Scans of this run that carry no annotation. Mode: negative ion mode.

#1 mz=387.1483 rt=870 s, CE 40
51.9072 14
94.9648 12
99.9258 18
116.9204 21
116.9288 100
143.0376 15
199.8148 14
208.9801 19
302.2875 44
343.1399 25
387.1499 38

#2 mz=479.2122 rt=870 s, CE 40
56.9532 8
73.0646 9
116.9289 43
149.1116 9
156.0599 8
234.9889 29
235.8931 8
254.2215 13
421.1156 18
435.1346 10
479.2107 100

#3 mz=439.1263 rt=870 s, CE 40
99.9262 88
115.9212 6
183.0128 7
218.9762 14
281.1223 2
282.9383 2
302.3015 2
303.2338 3
339.2018 4
353.1776 3
375.1644 32
439.1259 100

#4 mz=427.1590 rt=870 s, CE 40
99.9262 88
100.9343 6
115.9211 100
116.9289 46
168.9636 15
182.9791 29
239.0022 2
363.1506 3
395.1760 7
409.1467 3
423.1273 4
427.1529 23

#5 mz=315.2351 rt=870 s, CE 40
52.6755 13
58.6776 12
67.3252 13
85.5364 14
180.9369 14
223.5810 14
271.6812 14
302.3035 54
315.2319 100

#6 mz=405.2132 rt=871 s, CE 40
94.9674 23
197.9959 22
391.1955 46
405.2127 100

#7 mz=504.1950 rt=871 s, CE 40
59.0139 67
65.0379 6
80.9620 6
167.0586 7
176.0211 15
229.1538 7
279.2351 18
283.2447 21
284.2492 7
302.3040 20
327.2329 31
328.2356 11
424.6729 7
460.2023 8
504.1989 100

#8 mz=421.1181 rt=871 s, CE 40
99.9260 9
177.9034 10
233.9118 17
234.9203 14
235.8914 6
236.8621 14
236.9001 6
237.8703 21
251.9228 26
253.8666 3
261.9439 12
274.9510 3
302.2963 4
318.0079 4
339.2003 7
403.1096 6
406.0958 6
421.1188 100

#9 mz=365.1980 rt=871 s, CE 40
119.9801 7
120.9774 100
138.9876 16
228.8690 8
302.2783 18
302.3167 13
365.1988 34

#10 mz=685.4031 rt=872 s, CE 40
87.0789 8
186.9767 9
204.1806 10
302.2998 36
363.1514 46
381.1605 100
423.1132 11
441.1219 9
445.0131 9
556.3010 10
625.3840 57
633.4056 9

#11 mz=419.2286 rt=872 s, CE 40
70.8921 14
230.0306 17
302.2692 20
302.3044 45
405.2135 98
419.2285 100

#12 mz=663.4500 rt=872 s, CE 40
59.0142 12
73.0698 6
272.0888 6
283.2444 53
302.2729 8
302.3050 10
327.2339 100
374.7975 6
636.7590 8

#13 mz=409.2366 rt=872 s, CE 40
59.0140 55
78.9594 11
103.0260 2
105.0173 6
152.9965 17
202.1847 2
202.9695 2
229.1973 8
283.2441 49
302.2814 7
303.2342 11
327.2336 100
337.2196 3
409.2367 33

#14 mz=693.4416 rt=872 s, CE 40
59.0141 7
62.9131 4
94.0259 4
99.1105 4
120.9774 50
138.9882 13
229.1940 4
259.7914 4
283.2433 21
299.0188 5
302.3049 16
309.9558 4
327.2339 51
332.3495 4
364.2039 8
365.2007 100
388.4151 5

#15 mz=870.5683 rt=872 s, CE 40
78.9592 23
152.9961 5
168.0437 5
224.0700 9
229.1966 5
242.0798 3
259.2472 3
283.2434 26
302.2919 6
303.2333 62
327.2336 61
469.2658 3
528.3106 100
528.4022 4
552.3127 6
631.4744 2
650.5555 2

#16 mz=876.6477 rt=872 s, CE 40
191.1385 10
236.0564 10
281.2245 11
283.2437 32
284.2491 16
327.2339 100
328.2376 51
560.2361 11
716.2697 9
771.8882 12
818.3165 10

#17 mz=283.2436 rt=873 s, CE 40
65.0398 1
67.0553 1
93.0713 1
105.0709 1
107.0869 3
115.0559 1
117.0714 2
119.0864 1
133.1019 1
177.1655 1
191.1811 2
229.1962 3
283.2419 100

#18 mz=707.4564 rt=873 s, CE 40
96.9606 33
129.1073 22
134.9930 45
283.2426 29
302.2813 100
327.2325 85
379.2151 65
381.2320 46
492.7833 25
623.8815 24
676.5303 31

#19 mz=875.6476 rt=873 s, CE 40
201.8549 7
244.0685 8
283.2428 37
293.0780 8
302.3013 9
327.2336 100
387.2350 9

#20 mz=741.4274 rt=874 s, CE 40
154.9485 22
168.9633 100
250.0663 11
283.2434 12
327.2324 24
375.1454 11
413.1856 58
423.4637 13
587.5239 12

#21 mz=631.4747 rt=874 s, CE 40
199.1650 17
302.3009 29
303.2346 49
304.2359 68
305.2393 27
612.3337 15
631.4657 100

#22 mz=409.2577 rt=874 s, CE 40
59.0141 34
78.9591 14
104.0213 4
105.0176 43
152.9966 28
205.1959 4
259.2437 3
283.2440 14
302.2762 7
303.2336 100
303.2732 3
304.2384 14
327.2335 26
352.2407 3

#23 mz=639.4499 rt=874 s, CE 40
59.0141 6
73.0680 2
78.9592 3
259.2434 7
292.7263 3
302.2832 3
303.1933 4
303.2333 100
303.2741 3
363.1486 8
395.1751 35

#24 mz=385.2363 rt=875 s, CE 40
59.0140 31
259.2440 6
302.2925 3
303.2335 100
385.2375 28

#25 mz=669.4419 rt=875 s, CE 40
119.9814 5
120.9774 44
138.9880 9
261.8726 3
303.2336 45
304.2340 3
328.0145 2
364.2049 4
365.2006 100
650.1887 3

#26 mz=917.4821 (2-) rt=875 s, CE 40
126.0566 5
138.0562 3
142.0514 4
154.0511 4
168.0674 2
170.0460 2
229.3638 1
229.4889 1
290.0889 28
290.1263 1
291.0928 2
581.1867 2
895.4829 1
895.9881 1
917.4816 100
1253.7777 2
1544.8739 17
1545.8676 11

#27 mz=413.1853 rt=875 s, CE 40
154.9479 22
168.9635 100
186.9736 7
363.1501 2
381.1595 5
395.1765 3
397.1521 3
413.1872 13

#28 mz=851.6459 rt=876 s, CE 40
59.0142 5
259.2441 5
302.2695 2
302.3049 4
303.2334 100
303.2731 3
485.2831 2
607.3737 4

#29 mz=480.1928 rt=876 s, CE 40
59.0140 92
89.8642 5
91.9318 6
116.9290 6
155.8845 6
176.0196 26
255.2339 77
259.2443 7
283.2687 5
302.2886 11
303.2332 100
303.2690 8
304.2381 22
421.1887 6
436.2057 19

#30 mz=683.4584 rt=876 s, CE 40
78.9593 9
133.9967 7
134.9931 67
153.0043 12
302.2816 23
302.3177 10
303.2331 100
365.2004 30
379.2161 92
579.1434 8

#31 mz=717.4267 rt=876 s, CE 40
73.0697 3
116.0759 2
140.1813 2
154.9476 21
168.9635 100
172.9533 2
186.9749 9
188.0989 3
232.9376 3
303.2328 30
349.1601 3
381.1588 3
395.1732 4
413.1862 56
644.4875 3
688.1893 3
694.8098 3

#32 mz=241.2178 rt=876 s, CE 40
225.0260 1
241.2179 100

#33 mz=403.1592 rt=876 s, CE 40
99.9262 100
100.9340 4
115.9211 51
116.9290 65
253.0179 4
266.0253 3
292.0416 2
302.3114 2
321.1924 2
385.1491 4
399.1266 4
403.1591 38

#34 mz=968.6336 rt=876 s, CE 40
80.9629 2
150.1100 2
175.7900 2
248.8903 2
259.2469 2
302.2849 7
303.2329 17
304.2355 3
722.7745 2
968.6353 100

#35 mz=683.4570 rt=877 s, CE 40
133.9971 19
134.9932 86
153.0041 11
159.8824 10
302.2738 21
302.3139 19
303.2333 100
347.1873 13
365.1985 39
379.2159 84

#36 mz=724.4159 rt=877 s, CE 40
59.0142 27
78.9593 6
111.1055 6
134.0151 6
302.3065 19
303.2340 68
304.2372 38
479.1954 20
480.1964 28
598.1246 6
724.4157 100

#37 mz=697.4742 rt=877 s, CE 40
59.0137 7
60.0485 5
103.9293 6
303.2337 100
304.2358 8
411.2024 22

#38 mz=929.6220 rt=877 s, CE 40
71.9654 4
73.1007 3
78.9592 7
168.8933 4
210.9567 6
302.2756 11
303.2334 18
363.1503 36
365.1276 9
381.1598 100
519.7136 4
609.3619 5
625.3828 94

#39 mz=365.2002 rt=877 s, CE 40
120.9774 100
138.9881 29
172.9461 5
216.1214 5
242.8559 4
302.2734 9
302.3130 9
323.1928 6
336.1959 5
365.1970 24

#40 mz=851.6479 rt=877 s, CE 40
59.0142 4
259.2444 5
303.2334 100
303.2729 4
537.7659 2
607.3716 6

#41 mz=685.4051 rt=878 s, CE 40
210.9552 6
216.9714 6
252.2502 6
363.1507 34
381.1595 100
423.1160 9
441.1321 6
625.3827 52

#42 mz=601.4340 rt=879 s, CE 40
279.2337 100

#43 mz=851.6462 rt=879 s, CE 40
64.0645 9
74.9214 8
78.9591 14
242.0212 9
302.2940 18
303.2337 100
314.1825 9
369.9528 10
439.8461 11
607.3693 27

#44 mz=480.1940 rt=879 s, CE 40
78.9593 5
242.0813 2
255.2337 100

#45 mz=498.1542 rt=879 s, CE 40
59.0680 8
227.9321 12
252.9837 10
299.8404 9
329.7202 9
394.1485 11
412.1559 17
414.1314 22
438.1315 64
456.1424 100
480.2091 20

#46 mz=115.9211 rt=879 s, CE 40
99.9261 38
100.9262 1
115.9210 100

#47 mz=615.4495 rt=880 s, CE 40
53.9037 2
101.1372 2
279.2338 100
302.2943 4

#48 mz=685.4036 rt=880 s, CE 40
75.8719 4
88.8739 3
97.9725 4
115.0404 4
123.9113 4
302.2780 12
363.1497 36
365.1323 7
381.1604 100
423.1199 6
441.1265 7
460.1565 4
625.3823 48

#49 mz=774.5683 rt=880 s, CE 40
78.9596 11
157.0233 6
255.2339 100
279.2339 64
282.2538 7
400.3287 6
480.3106 41
558.7311 7
596.2593 6

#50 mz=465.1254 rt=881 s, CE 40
54.9386 5
59.0140 13
99.9258 7
116.9290 72
142.9258 19
195.1244 6
233.9120 10
234.9195 10
236.8620 6
237.8717 11
251.9233 24
302.2915 21
343.1409 8
403.1081 10
406.0919 6
421.1190 65
422.1156 7
465.1264 100

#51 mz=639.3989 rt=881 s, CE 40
78.9593 9
101.0247 2
224.9725 3
363.1496 32
379.1429 6
381.1602 2
395.1756 100
395.2346 4
579.2039 8
623.3677 3
639.3982 31

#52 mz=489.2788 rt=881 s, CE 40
205.1600 5
267.0806 9
283.1113 100
300.0772 3

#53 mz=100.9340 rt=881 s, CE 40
58.9654 2
68.9983 2
100.9339 100

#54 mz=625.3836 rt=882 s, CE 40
210.9561 7
303.2337 9
363.1497 32
365.1301 9
381.1602 100
609.3480 2
625.3819 20

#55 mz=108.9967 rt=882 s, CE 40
60.9753 6
76.9703 100
90.9859 7
94.9809 23
108.9966 30

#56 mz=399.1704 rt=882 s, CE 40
154.9479 100
172.9585 8
302.2939 3
381.1576 3
399.1713 10

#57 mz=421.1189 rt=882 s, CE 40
99.9264 9
115.9211 9
116.9289 20
177.9030 6
180.8910 10
233.9114 16
234.9189 9
235.8905 5
236.8630 12
236.8984 5
237.8704 17
251.9228 25
253.8654 4
261.9428 12
275.9602 5
403.1061 5
406.0947 8
421.1182 100

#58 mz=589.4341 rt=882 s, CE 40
267.1998 2
267.2337 100
267.2668 4

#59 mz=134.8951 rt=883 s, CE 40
93.0343 1
99.9263 6
117.9195 2
120.9774 4
134.8951 100

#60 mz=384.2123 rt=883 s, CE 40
59.0141 100
60.0174 12
61.0183 6
129.9129 3
169.1456 2
302.2795 4
324.1937 12

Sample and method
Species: Mus musculus
MS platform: Thermo Q Exactive HF hybrid Orbitrap
Sample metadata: material: anterior cingulate cortex; strain: C57 (wild-type control for Shank3b); genotype: wild type; chromatography: Reversed phase; Thermo Hypersil GOLD aQ (100 x 2.1mm,1.9um); sample source: Anterior Cingulate Cortex; treatment: WT
Data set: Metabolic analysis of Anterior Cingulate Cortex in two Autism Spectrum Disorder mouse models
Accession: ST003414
